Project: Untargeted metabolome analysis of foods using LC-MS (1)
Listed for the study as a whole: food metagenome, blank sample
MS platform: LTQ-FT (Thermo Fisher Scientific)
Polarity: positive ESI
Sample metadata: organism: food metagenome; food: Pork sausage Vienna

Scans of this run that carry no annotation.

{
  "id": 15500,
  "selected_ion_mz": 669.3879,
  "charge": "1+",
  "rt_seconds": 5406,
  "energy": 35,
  "x": [330.1912, 331.1528, 340.2471, 341.3250, 651.4664],
  "int": [4, 14, 100, 52, 14]
}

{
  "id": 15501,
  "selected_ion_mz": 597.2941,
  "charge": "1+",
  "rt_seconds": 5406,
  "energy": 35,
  "x": [201.1117, 227.1581, 286.1400, 312.2058, 338.2849, 364.2271, 427.3065, 484.3395, 512.2045, 582.3293],
  "int": [4, 13, 27, 36, 11, 7, 9, 14, 100, 4]
}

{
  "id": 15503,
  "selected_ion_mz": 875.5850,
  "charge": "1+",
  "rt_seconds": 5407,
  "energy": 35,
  "x": [420.4078, 438.4023],
  "int": [13, 100]
}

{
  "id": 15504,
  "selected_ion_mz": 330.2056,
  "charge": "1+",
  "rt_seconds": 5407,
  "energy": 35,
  "x": [134.9875, 136.0203, 208.1914, 209.1900, 229.0889, 241.1068, 242.2169, 259.2053, 300.2344, 301.3248],
  "int": [42, 12, 45, 31, 12, 33, 28, 22, 100, 70]
}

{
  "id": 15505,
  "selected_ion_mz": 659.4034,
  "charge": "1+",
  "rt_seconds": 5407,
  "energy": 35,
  "x": [330.2483],
  "int": [100]
}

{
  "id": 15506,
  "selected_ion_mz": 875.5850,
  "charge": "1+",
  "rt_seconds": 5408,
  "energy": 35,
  "x": [420.4434, 438.2861, 439.3671, 521.6275, 577.9306, 602.9018, 655.5445, 840.4556, 858.4521],
  "int": [28, 100, 49, 4, 5, 6, 5, 6, 22]
}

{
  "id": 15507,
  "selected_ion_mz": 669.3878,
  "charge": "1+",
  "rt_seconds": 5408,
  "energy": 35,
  "x": [255.0628, 284.8932, 330.1931, 331.3567, 340.2718, 341.2589, 557.3611, 618.8531, 634.9066, 652.4772],
  "int": [6, 7, 17, 7, 51, 100, 13, 8, 6, 15]
}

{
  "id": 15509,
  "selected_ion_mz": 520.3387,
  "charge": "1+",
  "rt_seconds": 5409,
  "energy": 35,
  "x": [184.0897, 502.4153],
  "int": [19, 100]
}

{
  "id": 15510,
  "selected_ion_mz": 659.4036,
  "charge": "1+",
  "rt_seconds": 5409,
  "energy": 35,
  "x": [330.3196],
  "int": [100]
}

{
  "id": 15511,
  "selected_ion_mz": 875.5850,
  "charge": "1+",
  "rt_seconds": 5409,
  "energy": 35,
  "x": [420.4531, 421.3741, 438.3207, 439.3427, 644.4281, 727.5760, 813.8061, 858.5380],
  "int": [19, 9, 100, 59, 5, 10, 4, 8]
}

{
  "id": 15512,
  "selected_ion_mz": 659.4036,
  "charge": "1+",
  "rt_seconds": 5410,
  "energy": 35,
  "x": [330.2416, 331.2656, 495.3130, 506.7362, 642.3249],
  "int": [100, 96, 5, 4, 5]
}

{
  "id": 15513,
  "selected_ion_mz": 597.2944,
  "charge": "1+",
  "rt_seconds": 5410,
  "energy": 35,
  "x": [226.9987, 286.1290, 303.2178, 312.2070, 338.2824, 364.3141, 427.2922, 444.2940, 484.3600, 512.3159],
  "int": [11, 27, 10, 28, 11, 7, 10, 4, 12, 100]
}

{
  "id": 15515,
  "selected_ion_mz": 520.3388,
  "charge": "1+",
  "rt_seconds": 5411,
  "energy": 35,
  "x": [184.0865, 502.4932],
  "int": [17, 100]
}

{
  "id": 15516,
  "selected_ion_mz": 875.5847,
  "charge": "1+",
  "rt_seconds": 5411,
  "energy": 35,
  "x": [266.3128, 420.7443, 438.3361, 439.4057, 664.9687, 672.5912, 755.3838, 791.4495, 857.8674, 858.7287],
  "int": [8, 7, 100, 50, 6, 14, 5, 14, 15, 7]
}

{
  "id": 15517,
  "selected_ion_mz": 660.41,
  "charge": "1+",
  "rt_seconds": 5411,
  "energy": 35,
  "x": [330.2286, 331.2783, 642.5356],
  "int": [85, 100, 7]
}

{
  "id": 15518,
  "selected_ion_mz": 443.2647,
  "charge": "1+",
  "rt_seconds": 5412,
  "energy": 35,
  "x": [330.3454, 400.3743, 424.2710],
  "int": [100, 6, 7]
}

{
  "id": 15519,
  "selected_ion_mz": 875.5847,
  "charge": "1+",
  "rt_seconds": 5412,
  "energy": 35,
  "x": [249.1328, 438.5392, 440.4889, 533.8119, 689.4123, 690.4206, 773.7180, 780.7473, 827.2584, 859.3219],
  "int": [8, 100, 38, 21, 12, 10, 6, 7, 8, 6]
}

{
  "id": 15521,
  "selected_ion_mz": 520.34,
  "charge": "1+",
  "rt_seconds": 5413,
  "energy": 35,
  "x": [184.0343, 502.4080],
  "int": [15, 100]
}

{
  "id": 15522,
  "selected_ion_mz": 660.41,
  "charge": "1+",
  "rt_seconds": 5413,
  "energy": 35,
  "x": [330.2579, 331.3494, 506.7092, 642.4550],
  "int": [100, 84, 5, 4]
}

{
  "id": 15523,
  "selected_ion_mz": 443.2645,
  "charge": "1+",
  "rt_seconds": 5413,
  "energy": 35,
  "x": [330.2618, 400.4317, 424.2863],
  "int": [100, 5, 6]
}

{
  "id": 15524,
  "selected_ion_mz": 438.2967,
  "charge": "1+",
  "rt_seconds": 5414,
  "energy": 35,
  "x": [284.3433, 285.3414, 421.2935, 422.3371],
  "int": [8, 24, 100, 49]
}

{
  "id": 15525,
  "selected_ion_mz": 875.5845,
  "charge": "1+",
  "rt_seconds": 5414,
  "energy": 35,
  "x": [262.1459, 285.2548, 421.4752, 438.3109, 439.4481, 440.3995, 816.6631, 817.5840, 841.3921, 859.6797],
  "int": [11, 14, 39, 100, 37, 27, 13, 11, 12, 19]
}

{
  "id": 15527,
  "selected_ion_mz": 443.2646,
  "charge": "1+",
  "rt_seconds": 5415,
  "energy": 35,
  "x": [330.2637, 424.2569],
  "int": [100, 5]
}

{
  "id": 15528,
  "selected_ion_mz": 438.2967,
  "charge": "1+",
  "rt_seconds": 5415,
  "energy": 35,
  "x": [286.3468, 421.3025, 422.3279],
  "int": [6, 100, 45]
}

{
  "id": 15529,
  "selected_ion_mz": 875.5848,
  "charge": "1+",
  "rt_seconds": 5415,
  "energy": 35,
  "x": [285.7134, 415.0432, 422.3948, 438.2075, 439.3632, 530.1902, 662.6320, 814.2005, 845.5429, 859.8110],
  "int": [7, 10, 7, 22, 100, 6, 10, 11, 8, 18]
}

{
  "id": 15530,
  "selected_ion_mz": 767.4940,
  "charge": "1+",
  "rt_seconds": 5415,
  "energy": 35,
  "x": [266.3242, 420.3122, 438.3004, 469.1819, 483.0939, 565.8918, 594.3721, 738.8564, 748.7964, 749.4547],
  "int": [37, 26, 34, 27, 100, 30, 22, 41, 41, 42]
}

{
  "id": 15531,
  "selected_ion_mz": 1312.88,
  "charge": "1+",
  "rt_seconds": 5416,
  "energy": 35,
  "x": [858.3057, 1158.1398, 1238.2516],
  "int": [39, 26, 100]
}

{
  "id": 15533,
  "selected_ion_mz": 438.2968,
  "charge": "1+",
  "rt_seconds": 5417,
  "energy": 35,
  "x": [284.3163, 420.3860],
  "int": [28, 100]
}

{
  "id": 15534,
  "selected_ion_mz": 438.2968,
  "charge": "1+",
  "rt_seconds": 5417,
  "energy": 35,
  "x": [284.3475, 285.3438, 421.2979, 422.3448],
  "int": [8, 24, 100, 67]
}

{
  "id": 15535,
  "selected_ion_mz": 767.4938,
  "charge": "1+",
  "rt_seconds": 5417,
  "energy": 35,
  "x": [380.4359, 438.2789, 489.3290, 575.2294, 601.3568, 652.1262, 654.3586, 678.4118, 749.7573, 758.2182],
  "int": [49, 68, 32, 53, 35, 38, 100, 50, 53, 76]
}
